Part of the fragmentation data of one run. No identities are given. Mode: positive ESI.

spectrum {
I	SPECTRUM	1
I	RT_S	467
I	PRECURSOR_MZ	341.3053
| m/z (Th) | Int. |
| --- | --- |
| 81.0763 | 9 |
| 86.0959 | 9 |
| 111.1181 | 7 |
| 114.0904 | 8 |
| 121.0937 | 6 |
| 137.1311 | 7 |
| 185.1308 | 6 |
| 205.1958 | 7 |
| 339.3447 | 10 |
| 341.3047 | 100 |
}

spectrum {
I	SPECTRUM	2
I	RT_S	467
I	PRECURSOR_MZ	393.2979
| m/z (Th) | Int. |
| --- | --- |
| 86.0973 | 12 |
| 134.0885 | 9 |
| 141.0909 | 8 |
| 151.1516 | 9 |
| 215.0751 | 8 |
| 239.0797 | 11 |
| 363.1698 | 9 |
| 368.1895 | 21 |
| 375.3277 | 16 |
| 393.2984 | 100 |
}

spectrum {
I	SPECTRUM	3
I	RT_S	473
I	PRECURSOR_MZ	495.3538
| m/z (Th) | Int. |
| --- | --- |
| 89.0588 | 21 |
| 133.0860 | 27 |
| 177.1131 | 16 |
| 221.1423 | 5 |
| 311.2960 | 100 |
| 312.2991 | 28 |
}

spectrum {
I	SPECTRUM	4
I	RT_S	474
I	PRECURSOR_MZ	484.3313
| m/z (Th) | Int. |
| --- | --- |
| 89.0588 | 12 |
| 133.0856 | 5 |
| 171.1436 | 6 |
| 210.1166 | 5 |
| 267.2727 | 8 |
| 311.2957 | 100 |
| 312.2993 | 23 |
| 377.2186 | 5 |
| 481.3532 | 8 |
| 482.3539 | 6 |
}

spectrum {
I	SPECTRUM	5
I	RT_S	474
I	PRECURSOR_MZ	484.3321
| m/z (Th) | Int. |
| --- | --- |
| 166.0903 | 4 |
| 267.2672 | 6 |
| 311.2939 | 100 |
| 312.2984 | 23 |
| 313.3032 | 4 |
}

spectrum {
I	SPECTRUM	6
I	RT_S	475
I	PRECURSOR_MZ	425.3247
| m/z (Th) | Int. |
| --- | --- |
| 89.0586 | 9 |
| 95.0844 | 8 |
| 133.1039 | 8 |
| 135.1180 | 6 |
| 165.0874 | 7 |
| 184.1335 | 7 |
| 187.1434 | 7 |
| 245.1110 | 7 |
| 337.3214 | 7 |
| 425.3261 | 100 |
}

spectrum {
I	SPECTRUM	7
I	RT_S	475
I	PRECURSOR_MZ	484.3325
| m/z (Th) | Int. |
| --- | --- |
| 81.0688 | 5 |
| 89.0599 | 9 |
| 133.0846 | 5 |
| 144.0785 | 4 |
| 166.0935 | 5 |
| 188.1036 | 7 |
| 210.1172 | 6 |
| 311.2939 | 100 |
| 312.2970 | 19 |
}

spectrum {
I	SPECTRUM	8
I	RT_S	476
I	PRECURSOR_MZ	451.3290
| m/z (Th) | Int. |
| --- | --- |
| 81.0697 | 5 |
| 83.0833 | 6 |
| 89.0588 | 33 |
| 133.0868 | 58 |
| 177.1153 | 9 |
| 267.2696 | 8 |
| 311.2948 | 100 |
| 312.2984 | 38 |
| 313.3030 | 4 |
}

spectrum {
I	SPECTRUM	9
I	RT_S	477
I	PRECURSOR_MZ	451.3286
| m/z (Th) | Int. |
| --- | --- |
| 89.0591 | 37 |
| 95.0867 | 9 |
| 98.9857 | 7 |
| 102.0678 | 4 |
| 133.0851 | 20 |
| 177.1105 | 18 |
| 183.1732 | 11 |
| 267.2689 | 5 |
| 311.2960 | 100 |
| 312.3006 | 22 |
}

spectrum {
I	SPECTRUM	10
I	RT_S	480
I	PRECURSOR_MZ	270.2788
| m/z (Th) | Int. |
| --- | --- |
| 95.0862 | 4 |
| 225.0555 | 7 |
| 256.7806 | 8 |
| 270.2816 | 100 |
}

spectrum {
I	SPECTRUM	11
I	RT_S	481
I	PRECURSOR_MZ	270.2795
| m/z (Th) | Int. |
| --- | --- |
| 82.0725 | 12 |
| 270.2781 | 100 |
}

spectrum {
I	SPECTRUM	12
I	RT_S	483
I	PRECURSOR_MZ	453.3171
| m/z (Th) | Int. |
| --- | --- |
| 98.9861 | 9 |
| 137.1352 | 5 |
| 143.0298 | 4 |
| 167.0810 | 4 |
| 264.2785 | 4 |
| 308.3320 | 4 |
| 311.2987 | 14 |
| 449.9157 | 4 |
| 450.4069 | 4 |
| 453.3212 | 100 |
}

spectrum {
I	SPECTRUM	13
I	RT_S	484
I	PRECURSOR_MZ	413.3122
| m/z (Th) | Int. |
| --- | --- |
| 95.0846 | 9 |
| 109.0999 | 9 |
| 133.1039 | 10 |
| 157.1001 | 23 |
| 253.1959 | 69 |
| 254.1936 | 12 |
| 311.2937 | 100 |
| 312.2963 | 15 |
| 395.2938 | 27 |
| 396.2972 | 19 |
}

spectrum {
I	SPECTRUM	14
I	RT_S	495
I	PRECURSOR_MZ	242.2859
| m/z (Th) | Int. |
| --- | --- |
| 85.1003 | 11 |
| 181.1601 | 3 |
| 213.0963 | 2 |
| 242.2853 | 100 |
}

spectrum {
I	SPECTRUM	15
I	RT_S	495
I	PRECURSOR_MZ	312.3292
| m/z (Th) | Int. |
| --- | --- |
| 135.1162 | 2 |
| 169.1267 | 2 |
| 173.1327 | 2 |
| 187.1515 | 2 |
| 253.2327 | 2 |
| 268.2995 | 2 |
| 292.2527 | 2 |
| 310.2768 | 2 |
| 310.3316 | 2 |
| 312.3278 | 100 |
}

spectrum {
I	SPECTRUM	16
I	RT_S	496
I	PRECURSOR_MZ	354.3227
| m/z (Th) | Int. |
| --- | --- |
| 75.0257 | 18 |
| 109.1012 | 22 |
| 117.0741 | 17 |
| 131.0937 | 11 |
| 313.2918 | 56 |
| 314.3004 | 15 |
| 331.3008 | 100 |
| 332.3018 | 22 |
| 349.3118 | 13 |
| 352.3000 | 15 |
}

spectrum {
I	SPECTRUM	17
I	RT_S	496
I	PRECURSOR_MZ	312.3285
| m/z (Th) | Int. |
| --- | --- |
| 75.0254 | 4 |
| 85.0988 | 3 |
| 116.0730 | 4 |
| 143.1038 | 3 |
| 152.1448 | 3 |
| 267.1782 | 3 |
| 277.3186 | 6 |
| 304.8087 | 2 |
| 310.3098 | 9 |
| 312.3276 | 100 |
}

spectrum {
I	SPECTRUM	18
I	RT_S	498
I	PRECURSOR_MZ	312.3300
| m/z (Th) | Int. |
| --- | --- |
| 83.0859 | 2 |
| 97.1051 | 2 |
| 100.0750 | 1 |
| 111.1153 | 2 |
| 153.1301 | 2 |
| 156.2060 | 2 |
| 163.1434 | 2 |
| 270.2742 | 1 |
| 310.3159 | 5 |
| 312.3265 | 100 |
}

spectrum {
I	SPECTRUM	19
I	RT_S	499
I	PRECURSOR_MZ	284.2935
| m/z (Th) | Int. |
| --- | --- |
| 92.0637 | 8 |
| 97.0949 | 6 |
| 185.8756 | 4 |
| 231.9081 | 5 |
| 242.2459 | 5 |
| 242.2878 | 4 |
| 261.8972 | 13 |
| 275.7137 | 6 |
| 282.2741 | 8 |
| 284.2974 | 100 |
}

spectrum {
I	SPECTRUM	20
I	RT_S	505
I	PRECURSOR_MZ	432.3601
| m/z (Th) | Int. |
| --- | --- |
| 98.9844 | 12 |
| 135.0798 | 9 |
| 151.0767 | 29 |
| 152.0824 | 11 |
| 164.0826 | 22 |
| 189.0954 | 10 |
| 191.1072 | 100 |
| 192.1131 | 8 |
| 414.3544 | 9 |
| 432.3595 | 73 |
}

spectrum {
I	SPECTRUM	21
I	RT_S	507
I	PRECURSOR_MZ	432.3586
| m/z (Th) | Int. |
| --- | --- |
| 95.0855 | 9 |
| 98.9832 | 56 |
| 152.0838 | 11 |
| 164.0833 | 41 |
| 165.0864 | 7 |
| 191.1077 | 87 |
| 192.1101 | 18 |
| 325.3125 | 12 |
| 415.3568 | 7 |
| 432.3618 | 100 |
}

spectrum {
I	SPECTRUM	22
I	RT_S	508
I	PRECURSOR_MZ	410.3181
| m/z (Th) | Int. |
| --- | --- |
| 95.0848 | 8 |
| 147.1137 | 9 |
| 149.1341 | 13 |
| 150.0669 | 13 |
| 151.0762 | 61 |
| 191.1086 | 33 |
| 205.1252 | 9 |
| 206.1313 | 14 |
| 408.3424 | 8 |
| 410.3192 | 100 |
}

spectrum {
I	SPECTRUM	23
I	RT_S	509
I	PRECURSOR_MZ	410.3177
| m/z (Th) | Int. |
| --- | --- |
| 81.0688 | 8 |
| 95.0887 | 7 |
| 109.1014 | 9 |
| 151.0765 | 64 |
| 152.0830 | 8 |
| 189.0891 | 18 |
| 191.1081 | 19 |
| 203.1845 | 6 |
| 206.1277 | 6 |
| 410.3168 | 100 |
}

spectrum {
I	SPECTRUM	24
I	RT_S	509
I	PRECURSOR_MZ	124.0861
| m/z (Th) | Int. |
| --- | --- |
| 83.0576 | 3 |
| 124.0863 | 100 |
}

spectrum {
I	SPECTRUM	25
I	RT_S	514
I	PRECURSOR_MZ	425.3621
| m/z (Th) | Int. |
| --- | --- |
| 141.0720 | 3 |
| 147.0803 | 4 |
| 175.1173 | 4 |
| 187.1147 | 3 |
| 193.9955 | 4 |
| 196.8708 | 4 |
| 407.3268 | 3 |
| 423.3063 | 7 |
| 423.3703 | 5 |
| 425.3598 | 100 |
}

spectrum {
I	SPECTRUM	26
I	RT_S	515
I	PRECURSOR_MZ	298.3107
| m/z (Th) | Int. |
| --- | --- |
| 99.1167 | 7 |
| 109.1047 | 5 |
| 225.0410 | 5 |
| 252.1591 | 6 |
| 255.2315 | 5 |
| 257.2648 | 6 |
| 258.2468 | 7 |
| 279.2296 | 4 |
| 280.3005 | 14 |
| 298.3136 | 100 |
}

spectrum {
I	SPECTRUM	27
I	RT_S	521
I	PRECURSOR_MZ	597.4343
| m/z (Th) | Int. |
| --- | --- |
| 597.4348 | 100 |
}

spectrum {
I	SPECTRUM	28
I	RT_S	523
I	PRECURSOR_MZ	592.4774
| m/z (Th) | Int. |
| --- | --- |
| 117.0897 | 18 |
| 171.1380 | 66 |
| 172.1436 | 9 |
| 199.1696 | 79 |
| 227.2016 | 83 |
| 228.2063 | 16 |
| 255.2330 | 100 |
| 256.2353 | 14 |
| 311.2942 | 13 |
| 592.4813 | 64 |
}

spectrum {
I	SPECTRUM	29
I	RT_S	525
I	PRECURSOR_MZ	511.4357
| m/z (Th) | Int. |
| --- | --- |
| 142.0260 | 71 |
| 149.1283 | 47 |
| 227.2020 | 92 |
| 267.1685 | 45 |
| 273.2454 | 51 |
| 299.3137 | 55 |
| 365.3429 | 81 |
| 493.3956 | 53 |
| 508.5316 | 100 |
| 509.5506 | 86 |
}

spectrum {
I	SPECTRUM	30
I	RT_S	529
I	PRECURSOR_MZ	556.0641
| m/z (Th) | Int. |
| --- | --- |
| 81.0306 | 8 |
| 117.0909 | 36 |
| 175.1315 | 16 |
| 186.1256 | 18 |
| 215.1447 | 9 |
| 227.2021 | 11 |
| 233.1745 | 13 |
| 244.1723 | 12 |
| 553.4065 | 100 |
| 554.4104 | 38 |
}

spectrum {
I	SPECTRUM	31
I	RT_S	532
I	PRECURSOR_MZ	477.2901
| m/z (Th) | Int. |
| --- | --- |
| 98.9841 | 100 |
| 267.1717 | 16 |
| 421.2253 | 5 |
| 435.3642 | 13 |
}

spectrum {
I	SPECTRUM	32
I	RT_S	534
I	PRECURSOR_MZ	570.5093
| m/z (Th) | Int. |
| --- | --- |
| 81.0308 | 35 |
| 87.0442 | 38 |
| 115.0748 | 28 |
| 117.0887 | 61 |
| 136.1099 | 20 |
| 205.1576 | 20 |
| 280.2632 | 24 |
| 552.5027 | 41 |
| 562.4857 | 20 |
| 570.5134 | 100 |
}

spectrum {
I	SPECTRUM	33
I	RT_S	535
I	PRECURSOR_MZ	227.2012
| m/z (Th) | Int. |
| --- | --- |
| 86.0946 | 8 |
| 95.0854 | 12 |
| 109.1012 | 10 |
| 120.0802 | 6 |
| 227.1997 | 100 |
}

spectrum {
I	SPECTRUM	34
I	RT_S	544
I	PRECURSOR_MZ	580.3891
| m/z (Th) | Int. |
| --- | --- |
| 81.0313 | 10 |
| 117.0909 | 8 |
| 175.1312 | 9 |
| 227.2029 | 20 |
| 233.1741 | 9 |
| 266.2796 | 11 |
| 284.2928 | 17 |
| 299.2618 | 21 |
| 564.5410 | 26 |
| 580.3857 | 100 |
}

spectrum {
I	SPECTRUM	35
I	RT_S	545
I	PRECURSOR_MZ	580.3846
| m/z (Th) | Int. |
| --- | --- |
| 81.0293 | 22 |
| 117.0916 | 16 |
| 227.2036 | 41 |
| 281.2434 | 17 |
| 295.2269 | 17 |
| 299.2600 | 30 |
| 300.2622 | 18 |
| 564.5374 | 35 |
| 578.4120 | 20 |
| 580.3864 | 100 |
}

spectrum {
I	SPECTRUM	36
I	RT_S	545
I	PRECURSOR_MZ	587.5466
| m/z (Th) | Int. |
| --- | --- |
| 117.0567 | 7 |
| 117.0948 | 10 |
| 175.1342 | 10 |
| 558.0148 | 7 |
| 568.5242 | 7 |
| 584.4562 | 13 |
| 584.5488 | 7 |
| 585.3931 | 8 |
| 586.0418 | 9 |
| 587.5448 | 100 |
}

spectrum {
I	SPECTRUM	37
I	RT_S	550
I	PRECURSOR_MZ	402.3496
| m/z (Th) | Int. |
| --- | --- |
| 124.0514 | 4 |
| 136.0518 | 18 |
| 137.0602 | 30 |
| 138.0654 | 10 |
| 150.0665 | 4 |
| 163.0769 | 7 |
| 177.0900 | 41 |
| 178.0923 | 3 |
| 400.3698 | 4 |
| 402.3497 | 100 |
}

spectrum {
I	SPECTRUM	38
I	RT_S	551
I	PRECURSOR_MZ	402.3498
| m/z (Th) | Int. |
| --- | --- |
| 136.0525 | 7 |
| 137.0600 | 16 |
| 138.0663 | 7 |
| 150.0700 | 3 |
| 177.0918 | 15 |
| 178.0939 | 3 |
| 191.1089 | 2 |
| 193.1155 | 1 |
| 400.3551 | 3 |
| 402.3501 | 100 |
}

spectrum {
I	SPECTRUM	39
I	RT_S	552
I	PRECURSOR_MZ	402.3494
| m/z (Th) | Int. |
| --- | --- |
| 136.0508 | 9 |
| 137.0597 | 38 |
| 138.0687 | 7 |
| 139.0723 | 6 |
| 149.0644 | 4 |
| 150.0701 | 6 |
| 177.0911 | 35 |
| 191.1078 | 6 |
| 400.3761 | 5 |
| 402.3483 | 100 |
}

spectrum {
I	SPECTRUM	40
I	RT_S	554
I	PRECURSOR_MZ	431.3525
| m/z (Th) | Int. |
| --- | --- |
| 85.1009 | 11 |
| 98.9849 | 100 |
| 116.9943 | 15 |
| 165.0901 | 95 |
| 166.0953 | 10 |
| 167.0731 | 14 |
| 205.1228 | 13 |
| 429.2818 | 23 |
| 429.3674 | 33 |
| 431.3491 | 61 |
}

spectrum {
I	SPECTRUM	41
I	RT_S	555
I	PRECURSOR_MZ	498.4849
| m/z (Th) | Int. |
| --- | --- |
| 98.9835 | 39 |
| 242.2453 | 21 |
| 270.2817 | 21 |
| 457.3366 | 15 |
| 478.5036 | 19 |
| 480.4782 | 85 |
| 481.4789 | 44 |
| 482.4920 | 23 |
| 495.4079 | 19 |
| 498.4877 | 100 |
}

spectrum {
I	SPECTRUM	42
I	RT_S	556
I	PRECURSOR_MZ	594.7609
| m/z (Th) | Int. |
| --- | --- |
| 81.0310 | 27 |
| 99.0797 | 24 |
| 108.0855 | 18 |
| 117.0904 | 100 |
| 175.1319 | 44 |
| 186.1229 | 44 |
| 233.1738 | 32 |
| 244.1663 | 33 |
| 310.3136 | 23 |
| 311.2907 | 19 |
}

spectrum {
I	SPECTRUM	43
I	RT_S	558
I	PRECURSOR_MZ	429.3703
| m/z (Th) | Int. |
| --- | --- |
| 163.1104 | 14 |
| 164.0805 | 8 |
| 165.0899 | 80 |
| 166.0934 | 12 |
| 175.1170 | 13 |
| 177.0926 | 17 |
| 205.1225 | 16 |
| 427.3100 | 11 |
| 427.3645 | 10 |
| 429.3740 | 100 |
}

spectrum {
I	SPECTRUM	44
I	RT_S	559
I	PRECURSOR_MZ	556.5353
| m/z (Th) | Int. |
| --- | --- |
| 227.2002 | 7 |
| 266.2871 | 7 |
| 270.2822 | 12 |
| 284.2966 | 5 |
| 520.5099 | 11 |
| 536.5027 | 9 |
| 538.5198 | 42 |
| 539.5182 | 14 |
| 554.5168 | 6 |
| 556.5310 | 100 |
}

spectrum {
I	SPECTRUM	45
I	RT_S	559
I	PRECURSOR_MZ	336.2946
| m/z (Th) | Int. |
| --- | --- |
| 81.0747 | 70 |
| 83.0836 | 50 |
| 89.0612 | 50 |
| 99.0812 | 52 |
| 124.0500 | 100 |
| 125.0957 | 43 |
| 135.1237 | 68 |
| 268.2993 | 54 |
| 296.2961 | 57 |
| 308.3010 | 59 |
}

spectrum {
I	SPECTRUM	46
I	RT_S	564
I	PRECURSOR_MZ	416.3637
| m/z (Th) | Int. |
| --- | --- |
| 123.0778 | 10 |
| 150.0677 | 22 |
| 151.0755 | 70 |
| 152.0797 | 11 |
| 165.0928 | 5 |
| 177.0911 | 8 |
| 191.1083 | 15 |
| 205.1203 | 6 |
| 414.3041 | 15 |
| 416.3628 | 100 |
}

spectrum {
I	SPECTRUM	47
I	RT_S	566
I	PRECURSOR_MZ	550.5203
| m/z (Th) | Int. |
| --- | --- |
| 95.0867 | 12 |
| 240.2749 | 14 |
| 252.2687 | 34 |
| 264.2681 | 29 |
| 268.2679 | 13 |
| 270.2809 | 39 |
| 271.2802 | 15 |
| 532.5115 | 94 |
| 533.5112 | 35 |
| 550.5259 | 100 |
}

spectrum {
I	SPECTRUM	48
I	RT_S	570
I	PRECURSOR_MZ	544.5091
| m/z (Th) | Int. |
| --- | --- |
| 84.0812 | 14 |
| 140.1068 | 16 |
| 252.2704 | 23 |
| 264.2687 | 100 |
| 282.2839 | 12 |
| 524.5084 | 18 |
| 525.4796 | 10 |
| 526.5043 | 8 |
| 542.5116 | 9 |
| 544.5056 | 65 |
}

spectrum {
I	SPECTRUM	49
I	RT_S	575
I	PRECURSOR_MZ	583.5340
| m/z (Th) | Int. |
| --- | --- |
| 247.2386 | 22 |
| 264.2684 | 13 |
| 265.2534 | 73 |
| 283.2644 | 100 |
| 284.2677 | 17 |
| 300.2928 | 14 |
| 301.2171 | 18 |
| 318.3043 | 18 |
| 564.5376 | 32 |
| 583.5422 | 22 |
}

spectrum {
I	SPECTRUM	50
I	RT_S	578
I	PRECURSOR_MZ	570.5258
| m/z (Th) | Int. |
| --- | --- |
| 266.2837 | 22 |
| 268.2989 | 18 |
| 280.3029 | 24 |
| 284.2951 | 34 |
| 298.3119 | 35 |
| 534.5264 | 28 |
| 550.5187 | 41 |
| 552.5371 | 100 |
| 553.5376 | 38 |
| 568.5359 | 34 |
}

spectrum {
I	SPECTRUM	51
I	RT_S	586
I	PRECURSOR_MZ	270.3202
| m/z (Th) | Int. |
| --- | --- |
| 123.1148 | 8 |
| 143.9205 | 8 |
| 158.1480 | 6 |
| 214.1376 | 6 |
| 254.2457 | 8 |
| 270.3174 | 100 |
}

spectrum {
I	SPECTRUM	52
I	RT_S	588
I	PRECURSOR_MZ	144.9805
| m/z (Th) | Int. |
| --- | --- |
| 121.9668 | 100 |
| 131.9618 | 14 |
| 144.9815 | 24 |
}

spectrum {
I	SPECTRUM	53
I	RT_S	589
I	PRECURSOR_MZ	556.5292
| m/z (Th) | Int. |
| --- | --- |
| 227.1997 | 21 |
| 239.1776 | 21 |
| 270.2834 | 33 |
| 272.2610 | 24 |
| 284.2921 | 58 |
| 285.3134 | 24 |
| 538.5135 | 100 |
| 553.3458 | 27 |
| 553.5386 | 48 |
| 556.5262 | 86 |
}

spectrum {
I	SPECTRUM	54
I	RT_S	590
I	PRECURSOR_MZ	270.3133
| m/z (Th) | Int. |
| --- | --- |
| 268.2645 | 6 |
| 270.3131 | 100 |
}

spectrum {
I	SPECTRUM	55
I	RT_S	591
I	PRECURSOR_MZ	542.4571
| m/z (Th) | Int. |
| --- | --- |
| 87.0492 | 8 |
| 252.2751 | 8 |
| 257.2595 | 7 |
| 258.1512 | 7 |
| 264.2684 | 10 |
| 284.2948 | 9 |
| 521.5117 | 22 |
| 540.4315 | 8 |
| 540.5360 | 12 |
| 542.4592 | 100 |
}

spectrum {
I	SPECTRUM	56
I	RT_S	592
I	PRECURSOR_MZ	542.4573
| m/z (Th) | Int. |
| --- | --- |
| 127.1152 | 5 |
| 203.9927 | 4 |
| 264.2670 | 6 |
| 265.2678 | 11 |
| 268.3029 | 5 |
| 521.5068 | 7 |
| 521.5487 | 8 |
| 522.5229 | 5 |
| 540.5251 | 15 |
| 542.4576 | 100 |
}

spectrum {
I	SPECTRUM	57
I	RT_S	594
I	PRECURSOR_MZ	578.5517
| m/z (Th) | Int. |
| --- | --- |
| 280.2955 | 14 |
| 281.3018 | 22 |
| 298.3130 | 50 |
| 542.5222 | 12 |
| 560.5530 | 56 |
| 561.5358 | 35 |
| 562.5536 | 12 |
| 575.4088 | 30 |
| 576.4124 | 23 |
| 578.5549 | 100 |
}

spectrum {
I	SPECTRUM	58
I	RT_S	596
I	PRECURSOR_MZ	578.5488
| m/z (Th) | Int. |
| --- | --- |
| 280.3035 | 50 |
| 281.2930 | 17 |
| 298.3101 | 84 |
| 299.3151 | 21 |
| 560.5403 | 100 |
| 560.5895 | 21 |
| 561.5382 | 36 |
| 575.3702 | 21 |
| 575.4107 | 23 |
| 578.5548 | 51 |
}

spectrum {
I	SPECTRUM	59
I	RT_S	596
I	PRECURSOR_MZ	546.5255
| m/z (Th) | Int. |
| --- | --- |
| 252.2758 | 7 |
| 264.2708 | 100 |
| 265.2705 | 30 |
| 282.2770 | 11 |
| 382.3086 | 6 |
| 528.5136 | 14 |
| 529.5230 | 8 |
| 543.4673 | 6 |
| 544.4576 | 8 |
| 546.5317 | 69 |
}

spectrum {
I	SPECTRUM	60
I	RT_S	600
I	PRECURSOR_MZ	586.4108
| m/z (Th) | Int. |
| --- | --- |
| 83.0854 | 8 |
| 268.2568 | 7 |
| 297.3051 | 8 |
| 298.3121 | 22 |
| 549.5449 | 11 |
| 566.5538 | 65 |
| 567.5562 | 16 |
| 583.4661 | 12 |
| 584.5592 | 100 |
| 586.4075 | 37 |
}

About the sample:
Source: Homo sapiens
MS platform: maXis impact HD
Preparation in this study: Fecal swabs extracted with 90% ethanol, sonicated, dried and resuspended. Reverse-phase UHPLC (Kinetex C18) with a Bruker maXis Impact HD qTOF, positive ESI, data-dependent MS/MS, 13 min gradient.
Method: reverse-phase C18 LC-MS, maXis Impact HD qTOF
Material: stool (fecal swab)
Extract: 90% ethanol-water
Dataset: American Gut Phase 1 - Metabolomics
